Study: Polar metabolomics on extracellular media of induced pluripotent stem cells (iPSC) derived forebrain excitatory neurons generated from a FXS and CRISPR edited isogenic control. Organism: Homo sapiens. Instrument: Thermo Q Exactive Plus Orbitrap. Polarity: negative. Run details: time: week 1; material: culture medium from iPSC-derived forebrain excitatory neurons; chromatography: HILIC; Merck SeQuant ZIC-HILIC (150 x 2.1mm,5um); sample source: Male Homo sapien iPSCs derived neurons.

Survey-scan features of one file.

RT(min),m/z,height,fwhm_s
6.84,143.035,1.2e5,10
6.84,226.073,1.2e5,7
6.84,224.094,1.2e5,10
6.84,232.084,1.1e5,3
6.84,172.051,1.1e5,13
6.84,230.068,1.0e5,4
6.84,172.070,1.0e5,7
6.84,118.050,1.0e5,39
6.84,203.057,9.6e4,7
6.84,142.040,9.5e4,23
6.84,170.046,9.1e4,14
6.84,244.084,8.7e4,6
6.84,253.085,8.5e4,10
6.84,117.044,8.4e4,6
6.84,266.116,8.4e4,3
6.84,269.116,8.4e4,5
6.84,215.093,8.0e4,34
6.84,282.111,7.7e4,6
6.84,264.100,7.6e4,7
6.84,119.043,7.5e4,7
6.84,189.041,7.4e4,6
6.84,238.073,7.0e4,11
6.84,251.105,6.8e4,4
6.84,258.100,6.7e4,4
6.84,158.054,6.2e4,7
6.84,296.127,6.2e4,5
6.84,239.069,6.1e4,4
6.84,279.100,6.0e4,4
6.84,276.100,5.6e4,4
6.84,254.105,5.4e4,10
6.84,294.111,5.4e4,4
6.84,240.100,5.2e4,7
6.84,227.068,5.1e4,4
6.84,259.095,5.1e4,4
6.84,339.094,5.1e4,17
6.84,263.105,5.0e4,6
6.84,256.095,4.9e4,4
6.84,273.111,4.8e4,4
6.84,268.095,4.8e4,7
6.84,270.111,4.6e4,6
